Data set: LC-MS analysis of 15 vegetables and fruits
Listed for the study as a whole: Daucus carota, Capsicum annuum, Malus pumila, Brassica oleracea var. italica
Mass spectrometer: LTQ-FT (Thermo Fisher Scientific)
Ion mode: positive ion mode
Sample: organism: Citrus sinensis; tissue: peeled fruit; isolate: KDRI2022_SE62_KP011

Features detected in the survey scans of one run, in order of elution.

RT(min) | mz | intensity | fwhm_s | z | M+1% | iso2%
53.51 | 442.206 | 1.4e4 | 26 | - | - | -
53.51 | 563.139 | 9.1e3 | 44 | - | - | -
53.59 | 725.228 | 5.8e4 | 26 | - | - | -
53.66 | 777.359 | 1.2e5 | 23 | - | - | -
53.66 | 269.138 | 5.1e4 | 22 | - | - | -
53.66 | 629.280 | 2.8e4 | 14 | - | - | -
53.66 | 418.117 | 2.0e4 | 26 | - | - | -
53.74 | 397.221 | 5.4e4 | 17 | - | - | -
53.74 | 459.183 | 4.8e4 | 26 | - | - | -
53.74 | 454.228 | 4.4e4 | 26 | - | - | -
53.74 | 475.157 | 2.9e4 | 18 | - | - | -
53.74 | 670.711 | 1.4e4 | 34 | - | - | -
53.81 | 644.273 | 5.2e4 | 21 | - | - | -
53.88 | 659.246 | 6.2e4 | 16 | - | - | -
53.88 | 419.097 | 4.8e4 | 30 | - | - | -
53.88 | 401.088 | 2.9e4 | 25 | - | - | -
53.88 | 254.103 | 1.2e4 | 74 | - | - | -
53.94 | 595.201 | 5.0e4 | 20 | - | - | -
53.94 | 800.370 | 1.2e4 | 20 | - | - | -
54.01 | 451.144 | 8.9e4 | 18 | - | - | -
54.01 | 469.155 | 6.7e4 | 18 | - | - | -
54.01 | 307.103 | 1.1e4 | 33 | - | - | -
54.01 | 681.203 | 9.1e3 | 22 | - | - | -
54.07 | 433.133 | 3.6e4 | 18 | - | - | -
54.07 | 483.221 | 1.5e4 | 28 | - | - | -
54.07 | 577.152 | 1.5e4 | 27 | - | - | -
54.07 | 224.011 | 1.0e4 | 53 | - | - | -
54.12 | 542.224 | 5.6e4 | 17 | - | - | -
54.12 | 757.229 | 1.8e4 | 32 | - | - | -
54.18 | 563.233 | 9.3e4 | 20 | - | - | -
54.18 | 527.212 | 5.9e4 | 20 | 1 | 29 | -
54.18 | 580.260 | 4.9e4 | 20 | 1 | 39 | -
54.18 | 585.214 | 4.5e4 | 20 | - | - | -
54.18 | 705.381 | 3.7e4 | 13 | - | - | -
54.18 | 230.102 | 1.0e4 | 143 | - | - | -
54.18 | 239.211 | 7.7e3 | 38 | - | - | -
54.18 | 357.244 | 6.5e3 | 13 | - | - | -
54.18 | 227.983 | 5.5e3 | 21 | - | - | -
54.24 | 659.270 | 6.3e4 | 16 | - | - | -
54.34 | 373.182 | 2.0e4 | 15 | - | - | -
54.34 | 847.057 | 1.4e4 | 58 | - | - | -
54.39 | 571.309 | 2.4e4 | 16 | - | - | -
54.39 | 967.428 | 2.0e4 | 25 | - | - | -
54.39 | 1120.623 | 1.7e4 | 35 | - | - | -
54.39 | 1122.364 | 1.5e4 | 22 | - | - | -
54.39 | 1125.886 | 1.2e4 | 34 | - | - | -
54.46 | 533.162 | 9.8e4 | 19 | 1 | 20 | -
54.46 | 590.153 | 3.6e4 | 21 | - | - | -
54.46 | 604.223 | 3.6e4 | 19 | - | - | -
54.46 | 625.153 | 2.4e4 | 15 | - | - | -
54.46 | 375.092 | 1.9e4 | 16 | - | - | -
54.46 | 587.199 | 1.7e4 | 19 | - | - | -
54.46 | 611.309 | 1.6e4 | 21 | - | - | -
54.46 | 617.257 | 1.5e4 | 51 | - | - | -
54.46 | 477.198 | 1.4e4 | 15 | - | - | -
54.54 | 677.279 | 5.7e4 | 22 | - | - | -
54.54 | 649.246 | 4.5e4 | 19 | - | - | -
54.54 | 609.179 | 3.4e4 | 19 | - | - | -
54.54 | 665.217 | 2.4e4 | 19 | - | - | -
54.54 | 599.246 | 1.4e4 | 28 | - | - | -
54.65 | 418.206 | 2.8e4 | 15 | - | - | -
54.65 | 423.162 | 1.8e4 | 15 | - | - | -
54.65 | 847.073 | 1.4e4 | 18 | - | - | -
54.71 | 614.297 | 2.5e4 | 27 | - | - | -
54.75 | 621.290 | 2.0e4 | 22 | - | - | -
54.75 | 379.211 | 2.0e4 | 11 | - | - | -
54.75 | 199.029 | 1.4e4 | 36 | - | - | -
54.79 | 563.245 | 1.9e4 | 11 | - | - | -
54.79 | 224.012 | 9.2e3 | 42 | - | - | -
54.84 | 483.222 | 1.8e4 | 34 | - | - | -
54.84 | 473.199 | 1.7e4 | 19 | - | - | -
54.84 | 502.265 | 9.0e3 | 16 | - | - | -
54.89 | 817.255 | 1.1e5 | 24 | 1 | 44 | 15
54.89 | 595.202 | 1.0e4 | 46 | - | - | -
54.96 | 419.098 | 1.6e4 | 19 | - | - | -
54.96 | 327.271 | 7.2e3 | 48 | - | - | -
55.02 | 618.325 | 1.1e5 | 16 | 1 | 35 | -
55.02 | 491.119 | 1.0e4 | 22 | - | - | -
55.10 | 297.055 | 7.7e4 | 15 | - | - | -
55.10 | 299.052 | 4.6e4 | 15 | - | - | -
55.10 | 454.228 | 1.7e4 | 15 | - | - | -
55.16 | 648.321 | 1.6e4 | 27 | - | - | -
55.22 | 581.242 | 7.9e4 | 19 | 1 | 27 | -
55.22 | 687.321 | 4.0e4 | 19 | - | - | -
55.22 | 598.270 | 3.0e4 | 19 | - | - | -
55.22 | 603.227 | 2.8e4 | 15 | - | - | -
55.22 | 662.263 | 2.2e4 | 14 | - | - | -
55.27 | 989.530 | 5.3e4 | 20 | - | - | -
55.41 | 646.306 | 1.0e5 | 22 | - | - | -
55.41 | 683.198 | 4.5e4 | 21 | - | - | -
55.48 | 620.271 | 6.2e4 | 18 | 1 | 37 | -
55.56 | 751.773 | 1.8e4 | 159 | - | - | -
55.56 | 325.113 | 1.5e4 | 326 | - | - | -
55.63 | 381.227 | 4.3e4 | 13 | - | - | -
55.70 | 677.021 | 1.0e5 | 36 | - | - | -
55.70 | 747.371 | 9.6e4 | 18 | 2 | 84 | -
55.70 | 675.750 | 9.3e4 | 44 | - | - | -
55.70 | 756.362 | 6.3e4 | 22 | - | - | -
55.70 | 843.097 | 6.1e4 | 36 | - | - | -
55.70 | 612.646 | 5.9e4 | 42 | - | - | -
55.70 | 748.642 | 5.6e4 | 36 | - | - | -
55.70 | 759.441 | 5.2e4 | 18 | - | - | -
55.70 | 1120.599 | 4.6e4 | 50 | - | - | -
55.70 | 962.249 | 4.3e4 | 26 | - | - | -
55.70 | 728.146 | 3.5e4 | 18 | - | - | -
55.70 | 728.606 | 3.4e4 | 22 | - | - | -
55.70 | 967.412 | 3.3e4 | 31 | - | - | -
55.70 | 728.045 | 2.6e4 | 17 | - | - | -
55.70 | 384.177 | 2.5e4 | 26 | - | - | -
55.70 | 839.164 | 2.5e4 | 50 | - | - | -
55.77 | 750.204 | 7.3e4 | 46 | - | - | -
55.77 | 614.739 | 6.9e4 | 50 | - | - | -
55.77 | 818.294 | 6.5e4 | 31 | - | - | -
55.77 | 959.685 | 2.9e4 | 49 | - | - | -
55.77 | 613.692 | 2.4e4 | 163 | - | - | -
55.85 | 713.340 | 1.1e5 | 22 | 1 | 45 | -
55.85 | 874.370 | 1.1e5 | 31 | 1 | 47 | -
55.85 | 617.258 | 8.3e4 | 18 | - | - | -
55.85 | 599.247 | 7.6e4 | 27 | - | - | -
55.85 | 581.244 | 6.2e4 | 23 | - | - | -
55.85 | 253.086 | 6.8e3 | 31 | - | - | -
55.93 | 418.206 | 1.0e5 | 18 | - | - | -
56.00 | 199.029 | 1.3e4 | 37 | - | - | -
56.18 | 769.194 | 1.5e4 | 20 | - | - | -
56.18 | 383.077 | 1.5e4 | 20 | - | - | -
56.34 | 749.421 | 1.3e4 | 32 | - | - | -
56.41 | 485.236 | 1.9e4 | 27 | - | - | -
56.41 | 239.212 | 7.9e3 | 69 | - | - | -
56.54 | 475.157 | 1.2e5 | 23 | - | - | -
56.54 | 419.191 | 3.0e4 | 19 | - | - | -
56.54 | 567.230 | 2.0e4 | 37 | - | - | -
56.54 | 584.254 | 1.0e4 | 27 | - | - | -
56.62 | 581.243 | 6.6e4 | 23 | - | - | -
56.62 | 629.279 | 5.0e4 | 19 | 1 | 27 | -
56.62 | 647.306 | 3.4e4 | 19 | - | - | -
56.62 | 254.103 | 8.5e3 | 27 | - | - | -
56.62 | 392.290 | 6.5e3 | 42 | - | - | -
56.71 | 948.458 | 7.1e4 | 24 | 1 | 46 | -
56.71 | 432.186 | 5.1e4 | 20 | - | - | -
56.71 | 1124.105 | 1.1e4 | 26 | - | - | -
56.79 | 927.527 | 4.1e4 | 22 | 1 | 60 | -
56.79 | 750.203 | 3.4e4 | 61 | - | - | -
56.79 | 456.257 | 2.4e4 | 22 | - | - | -
56.79 | 846.078 | 1.5e4 | 51 | - | - | -
56.79 | 224.011 | 1.1e4 | 93 | - | - | -
56.88 | 551.261 | 9.2e4 | 21 | - | - | -
56.88 | 756.211 | 5.3e4 | 26 | 1 | 35 | -
56.88 | 247.133 | 5.0e4 | 21 | - | - | -
56.88 | 627.262 | 2.7e4 | 36 | - | - | -
56.93 | 563.139 | 8.4e4 | 31 | 1 | 26 | -
56.93 | 739.185 | 6.1e4 | 26 | 1 | 41 | -
56.93 | 512.269 | 4.0e4 | 16 | - | - | -
56.93 | 545.130 | 2.3e4 | 26 | - | - | -
56.93 | 615.791 | 1.8e4 | 302 | - | - | -
56.93 | 728.388 | 8.7e3 | 62 | - | - | -
56.99 | 562.952 | 1.1e4 | 42 | - | - | -
57.05 | 541.264 | 8.8e4 | 17 | - | - | -
57.05 | 307.102 | 4.4e4 | 24 | - | - | -
57.05 | 747.090 | 2.9e4 | 22 | - | - | -
57.14 | 476.249 | 3.2e4 | 21 | - | - | -
57.14 | 325.210 | 8.4e3 | 39 | - | - | -
57.22 | 481.206 | 3.4e4 | 23 | - | - | -
57.28 | 454.227 | 1.2e5 | 22 | 1 | 20 | -
57.28 | 475.157 | 8.0e4 | 22 | 1 | 16 | -
57.28 | 419.190 | 3.5e4 | 22 | - | - | -
57.28 | 437.200 | 3.2e4 | 22 | - | - | -
57.36 | 725.228 | 4.8e4 | 21 | - | - | -
57.36 | 483.222 | 3.8e4 | 26 | - | - | -
57.36 | 959.670 | 1.4e4 | 38 | - | - | -
57.56 | 324.207 | 4.1e4 | 1269 | - | - | -
57.64 | 418.146 | 7.4e4 | 21 | - | - | -
57.64 | 434.120 | 5.9e4 | 21 | - | - | -
57.64 | 413.192 | 5.3e4 | 16 | - | - | -
57.64 | 327.270 | 9.7e3 | 169 | - | - | -
57.64 | 611.196 | 9.4e3 | 39 | - | - | -
57.76 | 629.279 | 5.1e4 | 23 | 1 | 29 | -
57.76 | 334.295 | 5.1e4 | 15 | - | - | -
57.88 | 581.244 | 3.4e4 | 16 | - | - | -
57.92 | 614.301 | 2.3e4 | 29 | - | - | -
57.99 | 739.186 | 5.0e4 | 32 | 1 | 40 | -
57.99 | 756.212 | 1.5e4 | 25 | - | - | -
57.99 | 545.129 | 1.2e4 | 21 | - | - | -
58.03 | 483.222 | 8.3e4 | 19 | 1 | 21 | -
58.03 | 563.139 | 3.4e4 | 29 | 1 | 27 | -
58.03 | 266.232 | 6.4e3 | 29 | - | - | -
58.07 | 505.205 | 1.4e4 | 12 | - | - | -
58.07 | 397.234 | 8.4e3 | 13 | - | - | -
58.07 | 392.281 | 6.6e3 | 36 | - | - | -
58.12 | 575.213 | 1.2e4 | 17 | - | - | -
58.24 | 595.273 | 2.8e4 | 15 | - | - | -
58.30 | 615.283 | 1.4e4 | 34 | - | - | -
58.30 | 248.112 | 5.7e3 | 27 | - | - | -
58.37 | 712.317 | 1.2e5 | 60 | 1 | 39 | -
58.37 | 677.280 | 7.9e4 | 20 | 1 | 41 | 12
58.37 | 717.273 | 6.5e4 | 23 | 1 | 26 | -
58.37 | 700.296 | 4.9e4 | 17 | - | - | -
58.37 | 733.247 | 4.4e4 | 17 | - | - | -
58.37 | 599.247 | 3.5e4 | 49 | 1 | 39 | -
58.37 | 459.183 | 1.7e4 | 24 | - | - | -
58.37 | 751.767 | 1.6e4 | 53 | - | - | -
